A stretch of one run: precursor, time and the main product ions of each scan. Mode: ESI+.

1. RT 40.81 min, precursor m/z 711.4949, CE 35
strong (>30%): 599.425
weak (<5%): 581.534 597.549 675.316 693.426

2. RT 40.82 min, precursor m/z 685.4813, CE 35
strong (>30%): 573.545 667.265
medium (5-30%): 261.292 267.171 313.230 317.392 403.151 425.341 473.545 491.105 511.294 527.315 545.221 572.343 587.266 587.914 605.482
weak (<5%): 258.250 342.138 453.024 474.365 485.158 666.246

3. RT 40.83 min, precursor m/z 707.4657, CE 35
strong (>30%): 595.564
medium (5-30%): 594.956 613.610
weak (<5%): 447.265 503.788 531.506 573.555 609.545 675.704 689.549

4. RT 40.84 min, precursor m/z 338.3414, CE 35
strong (>30%): 303.365 321.342
medium (5-30%): 149.167 163.146 177.211 226.240 254.275
weak (<5%): 111.126 125.157 142.178 153.163 198.194 212.260 233.233 237.163 247.253 268.216

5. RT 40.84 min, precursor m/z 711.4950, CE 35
strong (>30%): 599.448
weak (<5%): 317.359 613.510

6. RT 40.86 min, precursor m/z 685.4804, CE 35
strong (>30%): 317.180 573.474 587.540 667.582
medium (5-30%): 277.058 289.980 313.348 347.984 355.137 394.433 405.369 416.295 429.199 437.164 441.510 449.374 476.103 485.346 499.122 591.163 605.567 626.150 656.934 658.388
weak (<5%): 446.828 448.213 473.282 653.583

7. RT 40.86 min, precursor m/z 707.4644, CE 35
strong (>30%): 595.553
weak (<5%): 539.482 577.434 613.506

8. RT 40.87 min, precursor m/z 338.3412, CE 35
strong (>30%): 303.278 321.387
medium (5-30%): 240.261 254.194 268.338 320.674
weak (<5%): 109.150 111.137 125.048 139.021 153.145 170.103 181.155 184.143 198.194 205.219 247.305 282.208

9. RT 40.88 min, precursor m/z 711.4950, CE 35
strong (>30%): 599.428
weak (<5%): 613.266 693.263

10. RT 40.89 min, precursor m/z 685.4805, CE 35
strong (>30%): 573.512 587.515
medium (5-30%): 212.057 284.138 317.200 330.200 331.383 338.933 415.163 427.401 441.365 449.466 499.736 537.579 577.795 605.523 612.864 641.258 657.714 658.555 666.897 667.727
weak (<5%): 278.995 328.000 414.313 503.529 626.772 653.068

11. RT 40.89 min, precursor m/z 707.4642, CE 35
strong (>30%): 595.457
weak (<5%): 609.430 613.542

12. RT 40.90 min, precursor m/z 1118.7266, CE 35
strong (>30%): 501.989 524.554 833.604 980.519 1091.930 1101.328
medium (5-30%): 500.335 655.674 891.658

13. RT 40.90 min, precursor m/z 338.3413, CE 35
strong (>30%): 321.376
medium (5-30%): 212.244 226.099 240.260 268.212 282.279 320.743
weak (<5%): 121.164 139.164 142.161 156.105 167.173 170.148 184.217 195.218 205.192 223.116 233.259 254.189

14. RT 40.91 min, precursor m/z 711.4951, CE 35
strong (>30%): 599.583
medium (5-30%): 598.790
weak (<5%): 581.323 613.390 693.375

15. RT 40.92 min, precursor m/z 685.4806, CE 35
strong (>30%): 387.312 439.655 527.747 573.330 587.303 629.719 640.146
medium (5-30%): 298.279 323.139 332.373 335.292 354.336 401.168 405.122 479.119 495.565 512.281 517.697 529.345 585.403 600.476 605.442 641.381 642.467 668.505
weak (<5%): 348.954

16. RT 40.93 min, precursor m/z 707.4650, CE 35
strong (>30%): 595.569
medium (5-30%): 609.230 613.539
weak (<5%): 521.130 573.420 577.354 689.306

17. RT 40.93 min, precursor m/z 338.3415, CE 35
strong (>30%): 303.335 321.232
medium (5-30%): 149.187 226.186 240.248 268.300 282.353
weak (<5%): 125.065 137.047 153.199 156.108 167.208 170.216 184.169 198.086 205.264 207.254 237.267

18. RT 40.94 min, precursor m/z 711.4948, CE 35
strong (>30%): 599.583
medium (5-30%): 598.904 693.344
weak (<5%): 567.367 581.426 597.680 613.333

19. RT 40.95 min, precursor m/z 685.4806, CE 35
strong (>30%): 316.710 573.337 668.903
medium (5-30%): 194.956 210.180 317.338 341.207 349.215 356.214 370.332 373.400 425.407 473.068 476.787 530.480 555.560 572.169 575.528 587.439 600.464 605.426 610.714 630.997 640.852 653.471 666.758 667.436
weak (<5%): 359.295

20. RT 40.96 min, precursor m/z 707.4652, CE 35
strong (>30%): 595.439
medium (5-30%): 613.511
weak (<5%): 279.278 445.318 447.371 451.445 503.330 521.498 573.386 609.383 650.552 675.483

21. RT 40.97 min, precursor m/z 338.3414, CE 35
strong (>30%): 303.285 321.298
medium (5-30%): 226.285 240.247 254.271 268.337
weak (<5%): 121.159 135.146 167.154 170.215 177.170 191.195 205.153 207.147 219.231 233.147 282.202

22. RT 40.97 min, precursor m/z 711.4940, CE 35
strong (>30%): 599.451
weak (<5%): 581.500 613.657

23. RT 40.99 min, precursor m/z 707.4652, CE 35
strong (>30%): 595.485
medium (5-30%): 609.644
weak (<5%): 375.328 482.932 521.885 573.232 613.417 689.693

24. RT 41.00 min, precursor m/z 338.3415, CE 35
strong (>30%): 321.258
medium (5-30%): 177.158 226.248 254.253 282.265
weak (<5%): 109.118 123.117 128.170 135.180 142.108 170.192 207.245 212.272 240.235 247.123 265.236 268.290

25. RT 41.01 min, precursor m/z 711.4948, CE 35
strong (>30%): 599.531
medium (5-30%): 598.898 613.389
weak (<5%): 581.722 693.493

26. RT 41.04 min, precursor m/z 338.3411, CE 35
strong (>30%): 321.349
medium (5-30%): 212.177 226.167 254.192
weak (<5%): 121.162 137.100 139.107 151.115 167.166 170.157 219.252 240.209 296.340

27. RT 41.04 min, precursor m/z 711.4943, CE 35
strong (>30%): 599.552
weak (<5%): 613.490 693.378

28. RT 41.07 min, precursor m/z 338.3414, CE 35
strong (>30%): 303.338 321.239
medium (5-30%): 198.203 212.186 226.268 254.193 268.337 282.355
weak (<5%): 109.092 121.117 128.113 153.144 177.122 205.235 219.232

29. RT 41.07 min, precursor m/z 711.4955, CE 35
strong (>30%): 599.588
medium (5-30%): 598.880
weak (<5%): 581.407 613.407

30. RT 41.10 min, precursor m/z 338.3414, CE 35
strong (>30%): 303.316 321.391
medium (5-30%): 198.221 254.229 282.220 320.723
weak (<5%): 109.117 111.102 121.162 156.148 170.109 177.193 212.141 219.225 233.230 237.171

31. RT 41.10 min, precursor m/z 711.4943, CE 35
strong (>30%): 599.575
medium (5-30%): 598.974
weak (<5%): 507.603 581.563 613.515 692.702

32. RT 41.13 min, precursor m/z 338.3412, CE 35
strong (>30%): 303.297 321.303
medium (5-30%): 149.087 198.238 212.180 226.210 254.263 268.331 320.695
weak (<5%): 114.084 121.141 135.123 142.097 156.197 170.193 177.167 207.219 219.180 221.261 223.271 233.214 247.218 282.235

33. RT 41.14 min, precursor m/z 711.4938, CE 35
strong (>30%): 599.586
weak (<5%): 598.482 613.517 693.382

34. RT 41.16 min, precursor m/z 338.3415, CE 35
strong (>30%): 303.286 321.337
medium (5-30%): 226.124 268.311
weak (<5%): 113.947 137.167 149.135 170.200 205.212 209.169 219.262 233.203 282.326

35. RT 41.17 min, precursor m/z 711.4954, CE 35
strong (>30%): 599.419
weak (<5%): 581.484 693.524

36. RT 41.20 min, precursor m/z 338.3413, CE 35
strong (>30%): 303.346 321.250
medium (5-30%): 184.213 198.246 212.198 240.286 254.307 268.219
weak (<5%): 114.089 156.194 170.211 193.166 205.170 209.113 233.215 247.276

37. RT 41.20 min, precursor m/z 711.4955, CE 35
strong (>30%): 599.437
weak (<5%): 317.325 581.381 597.452 613.506 693.067 693.696

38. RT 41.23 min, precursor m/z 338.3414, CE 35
strong (>30%): 303.283 321.246
medium (5-30%): 198.173 212.233 240.196 254.319 268.296
weak (<5%): 128.118 139.070 151.196 167.104 170.190 177.166 219.267 226.271 233.224 282.192

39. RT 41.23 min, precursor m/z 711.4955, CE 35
strong (>30%): 599.535
medium (5-30%): 613.377
weak (<5%): 545.561 693.437

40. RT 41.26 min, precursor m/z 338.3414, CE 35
strong (>30%): 303.312 321.222
medium (5-30%): 177.205 198.185 212.259 226.137 240.249 254.289 282.333
weak (<5%): 114.048 135.147 137.127 139.183 170.055 191.242 205.228 219.226 233.123 247.273 268.302

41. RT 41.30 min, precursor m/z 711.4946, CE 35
strong (>30%): 599.424
medium (5-30%): 693.352
weak (<5%): 317.292

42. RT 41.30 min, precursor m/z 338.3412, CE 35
strong (>30%): 303.296 321.281
medium (5-30%): 149.149 163.189 240.267 254.287
weak (<5%): 109.120 121.135 128.151 153.202 170.154 181.217 184.160 191.196 219.260 223.120 233.257 268.272 282.278

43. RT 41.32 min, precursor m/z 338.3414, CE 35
strong (>30%): 303.319 321.279
medium (5-30%): 149.126 226.204 240.256 254.313
weak (<5%): 125.161 128.173 139.071 142.105 156.165 167.136 170.112 177.223 198.236 219.261 237.156

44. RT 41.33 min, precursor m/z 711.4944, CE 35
strong (>30%): 599.466
weak (<5%): 613.511 693.420

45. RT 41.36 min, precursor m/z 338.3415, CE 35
strong (>30%): 303.299 321.256
medium (5-30%): 149.102 163.154 268.279 282.270
weak (<5%): 107.118 121.156 135.139 139.128 153.170 170.192 191.174 205.208 209.154 212.267 226.242 233.266 296.366

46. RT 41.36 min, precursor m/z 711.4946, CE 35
strong (>30%): 599.474
medium (5-30%): 598.435 693.189
weak (<5%): 543.320 581.286 597.208 613.525

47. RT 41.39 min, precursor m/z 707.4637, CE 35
strong (>30%): 595.536
weak (<5%): 425.476 446.996 559.404 577.312 609.456 613.501 688.335 690.568

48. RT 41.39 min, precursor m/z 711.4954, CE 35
strong (>30%): 599.542
weak (<5%): 613.462

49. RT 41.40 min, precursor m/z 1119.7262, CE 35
strong (>30%): 537.381 657.527 716.224 890.444 1084.011 1091.894 1092.603
medium (5-30%): 472.460 514.085 613.320 667.537 678.370 785.443 810.548 828.606 887.833 962.833 967.903 1009.553 1089.841 1091.223 1101.570

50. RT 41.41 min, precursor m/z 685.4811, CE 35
strong (>30%): 573.534
medium (5-30%): 213.112 317.664 349.148 383.459 473.155 517.633 571.664 583.446 587.435 605.296 651.319 666.133 667.728
weak (<5%): 334.168 385.386 527.513 531.715 591.465 657.482

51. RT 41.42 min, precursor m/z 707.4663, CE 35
strong (>30%): 595.404
medium (5-30%): 521.542 689.422
weak (<5%): 315.271 317.227 323.259 383.339 429.114 447.188 459.239 515.516 545.204 573.464 609.534 613.546 675.638

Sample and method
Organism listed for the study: Brassica oleracea var. capitata
Instrument: LTQ-FT (Thermo Fisher Scientific)
This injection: cultivar: Hatukoi; tissue: leaf; organism: Brassica oleracea var. capitata
Data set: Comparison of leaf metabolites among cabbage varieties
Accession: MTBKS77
